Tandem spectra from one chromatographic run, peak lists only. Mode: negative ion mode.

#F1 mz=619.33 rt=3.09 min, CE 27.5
| Mass | I |
| --- | --- |
| 208.13 | 136 |
| 211.14 | 134 |
| 226.22 | 289 |
| 264.79 | 113 |
| 300.30 | 127 |
| 301.22 | 86 |
| 335.26 | 237 |
| 340.30 | 417 |
| 357.21 | 404 |
| 358.25 | 103 |
| 372.85 | 54 |
| 397.13 | 165 |
| 404.50 | 50 |
| 405.31 | 64 |
| 409.30 | 83 |
| 414.39 | 100 |
| 415.19 | 64 |
| 448.39 | 476 |
| 449.26 | 123 |
| 454.15 | 344 |
| 455.32 | 88 |
| 461.35 | 92 |
| 470.35 | 226 |
| 471.36 | 68 |
| 504.39 | 214 |
| 505.27 | 742 |
| 506.40 | 173 |
| 527.47 | 70 |
| 562.47 | 162 |
| 575.37 | 999 |
| 576.42 | 331 |
| 584.24 | 175 |
| 585.31 | 61 |
| 600.17 | 91 |
| 601.31 | 331 |
| 602.21 | 203 |

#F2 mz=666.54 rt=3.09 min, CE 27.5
| Mass | I |
| --- | --- |
| 293.09 | 119 |
| 304.27 | 45 |
| 477.96 | 56 |
| 483.75 | 157 |
| 553.85 | 48 |
| 554.69 | 46 |
| 575.90 | 178 |
| 598.08 | 68 |
| 622.07 | 42 |
| 635.50 | 88 |
| 644.99 | 42 |
| 646.95 | 469 |
| 647.94 | 102 |
| 648.88 | 50 |
| 651.18 | 999 |
| 652.23 | 43 |
| 653.26 | 106 |
| 655.42 | 193 |
| 656.08 | 99 |

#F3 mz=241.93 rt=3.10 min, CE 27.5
| Mass | I |
| --- | --- |
| 225.06 | 999 |

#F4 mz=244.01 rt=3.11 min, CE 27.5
| Mass | I |
| --- | --- |
| 226.13 | 100 |
| 226.98 | 999 |

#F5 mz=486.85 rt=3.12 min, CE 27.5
| Mass | I |
| --- | --- |
| 224.94 | 60 |
| 227.00 | 65 |
| 242.03 | 999 |
| 243.01 | 107 |
| 243.93 | 861 |

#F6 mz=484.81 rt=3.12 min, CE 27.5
| Mass | I |
| --- | --- |
| 224.97 | 40 |
| 242.08 | 999 |

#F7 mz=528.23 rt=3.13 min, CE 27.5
| Mass | I |
| --- | --- |
| 334.16 | 295 |
| 335.20 | 50 |
| 366.11 | 999 |
| 367.28 | 165 |

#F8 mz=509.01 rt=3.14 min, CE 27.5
| Mass | I |
| --- | --- |
| 224.93 | 234 |
| 225.93 | 58 |
| 226.92 | 190 |
| 242.02 | 999 |
| 243.18 | 218 |
| 243.93 | 867 |
| 245.00 | 60 |
| 265.00 | 339 |
| 266.10 | 51 |

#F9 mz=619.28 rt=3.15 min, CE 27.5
| Mass | I |
| --- | --- |
| 208.13 | 175 |
| 211.00 | 98 |
| 226.15 | 195 |
| 352.09 | 55 |
| 365.26 | 49 |
| 373.73 | 77 |
| 375.03 | 62 |
| 376.08 | 44 |
| 409.27 | 139 |
| 456.17 | 137 |
| 504.24 | 107 |
| 575.40 | 999 |
| 576.34 | 370 |
| 599.95 | 87 |
| 601.10 | 106 |
| 601.99 | 44 |

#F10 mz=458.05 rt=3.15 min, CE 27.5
| Mass | I |
| --- | --- |
| 381.19 | 46 |
| 399.03 | 999 |
| 440.15 | 63 |

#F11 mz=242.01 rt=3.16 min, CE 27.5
| Mass | I |
| --- | --- |
| 224.87 | 999 |
| 225.92 | 65 |

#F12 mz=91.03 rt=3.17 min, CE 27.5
| Mass | I |
| --- | --- |
| 59.05 | 50 |
| 71.03 | 71 |
| 89.00 | 26 |
| 90.90 | 999 |

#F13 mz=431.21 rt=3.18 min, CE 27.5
| Mass | I |
| --- | --- |
| 273.12 | 48 |
| 275.18 | 109 |
| 305.07 | 109 |
| 319.17 | 559 |
| 320.20 | 120 |
| 349.09 | 355 |
| 351.12 | 999 |
| 352.13 | 165 |

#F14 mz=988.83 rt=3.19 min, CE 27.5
| Mass | I |
| --- | --- |
| 948.94 | 71 |
| 949.69 | 72 |
| 957.73 | 999 |
| 958.49 | 259 |
| 966.75 | 917 |
| 967.59 | 223 |
| 970.89 | 263 |
| 971.78 | 66 |

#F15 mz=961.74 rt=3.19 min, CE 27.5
| Mass | I |
| --- | --- |
| 677.52 | 133 |
| 877.65 | 158 |
| 882.20 | 68 |
| 882.99 | 47 |
| 904.18 | 120 |
| 905.04 | 60 |
| 930.58 | 80 |
| 931.72 | 69 |
| 939.74 | 999 |
| 940.69 | 187 |
| 952.35 | 55 |

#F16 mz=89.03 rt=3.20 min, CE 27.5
| Mass | I |
| --- | --- |
| 87.87 | 37 |
| 88.90 | 999 |

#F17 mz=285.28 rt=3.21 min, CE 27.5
| Mass | I |
| --- | --- |
| 112.93 | 97 |
| 130.38 | 69 |
| 131.02 | 999 |
| 167.07 | 43 |
| 170.96 | 49 |
| 194.12 | 77 |
| 197.02 | 627 |
| 198.35 | 51 |
| 209.50 | 65 |
| 210.14 | 588 |
| 211.13 | 114 |
| 222.09 | 66 |
| 223.19 | 134 |
| 239.76 | 165 |
| 241.12 | 587 |
| 242.12 | 93 |
| 262.08 | 68 |
| 267.02 | 223 |
| 276.23 | 66 |

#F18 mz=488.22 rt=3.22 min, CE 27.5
| Mass | I |
| --- | --- |
| 376.24 | 95 |
| 406.21 | 102 |
| 408.14 | 999 |
| 409.18 | 241 |

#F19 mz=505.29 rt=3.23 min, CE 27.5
| Mass | I |
| --- | --- |
| 168.98 | 79 |
| 186.02 | 160 |
| 187.06 | 62 |
| 221.10 | 100 |
| 225.16 | 197 |
| 234.23 | 67 |
| 243.21 | 999 |
| 244.26 | 72 |
| 265.15 | 75 |
| 277.75 | 93 |
| 283.20 | 114 |
| 291.34 | 168 |
| 300.08 | 61 |
| 301.32 | 142 |
| 335.01 | 257 |
| 336.11 | 290 |
| 340.18 | 468 |
| 342.11 | 92 |
| 347.25 | 88 |
| 385.61 | 75 |
| 392.18 | 62 |
| 403.93 | 112 |
| 412.23 | 69 |
| 414.36 | 106 |
| 442.15 | 230 |
| 443.22 | 120 |
| 448.24 | 151 |
| 460.02 | 133 |
| 461.38 | 390 |
| 462.26 | 90 |
| 476.28 | 134 |
| 483.80 | 70 |
| 486.23 | 213 |
| 487.50 | 410 |
| 488.32 | 333 |
| 489.10 | 108 |

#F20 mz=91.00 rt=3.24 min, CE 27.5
| Mass | I |
| --- | --- |
| 59.02 | 47 |
| 70.84 | 88 |
| 88.98 | 21 |
| 90.94 | 999 |

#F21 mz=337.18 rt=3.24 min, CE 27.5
| Mass | I |
| --- | --- |
| 293.10 | 999 |
| 294.18 | 157 |

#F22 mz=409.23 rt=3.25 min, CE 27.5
| Mass | I |
| --- | --- |
| 329.25 | 999 |
| 330.23 | 179 |

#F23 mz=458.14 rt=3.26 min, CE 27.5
| Mass | I |
| --- | --- |
| 147.96 | 141 |
| 190.02 | 999 |
| 223.00 | 158 |
| 234.15 | 125 |
| 267.07 | 74 |
| 348.03 | 101 |
| 359.09 | 40 |
| 399.18 | 107 |
| 412.98 | 47 |
| 439.02 | 153 |
| 440.07 | 183 |

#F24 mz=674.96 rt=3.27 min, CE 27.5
| Mass | I |
| --- | --- |
| 277.08 | 81 |
| 293.09 | 319 |
| 337.01 | 999 |

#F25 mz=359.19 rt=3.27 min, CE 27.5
| Mass | I |
| --- | --- |
| 313.13 | 73 |
| 315.03 | 999 |
| 316.07 | 188 |

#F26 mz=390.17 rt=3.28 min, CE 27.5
| Mass | I |
| --- | --- |
| 243.09 | 69 |
| 249.10 | 86 |
| 303.35 | 389 |
| 329.96 | 186 |
| 346.22 | 123 |
| 347.25 | 41 |
| 372.10 | 999 |
| 373.17 | 207 |

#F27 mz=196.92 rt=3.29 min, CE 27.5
| Mass | I |
| --- | --- |
| 124.91 | 999 |
| 153.14 | 42 |
| 165.01 | 193 |
| 179.00 | 66 |
| 180.86 | 76 |

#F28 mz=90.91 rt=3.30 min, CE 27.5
| Mass | I |
| --- | --- |
| 58.95 | 49 |
| 71.01 | 67 |
| 89.19 | 43 |
| 90.98 | 999 |

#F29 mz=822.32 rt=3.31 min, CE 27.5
| Mass | I |
| --- | --- |
| 777.78 | 75 |
| 801.45 | 324 |
| 802.19 | 309 |
| 807.71 | 999 |
| 808.56 | 125 |

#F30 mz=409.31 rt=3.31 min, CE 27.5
| Mass | I |
| --- | --- |
| 179.98 | 195 |
| 203.99 | 135 |
| 280.95 | 54 |
| 282.08 | 135 |
| 329.30 | 999 |
| 330.28 | 126 |
| 391.14 | 47 |

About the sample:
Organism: Rattus norvegicus
Acquired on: Thermo Q Exactive Orbitrap
Study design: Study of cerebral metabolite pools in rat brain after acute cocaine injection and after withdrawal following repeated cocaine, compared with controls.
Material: brain tissue
Method: negative mode, reversed phase C18-PFP
Sample: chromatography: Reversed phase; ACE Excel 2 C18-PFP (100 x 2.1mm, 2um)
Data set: Cocaine administration and withdrawal
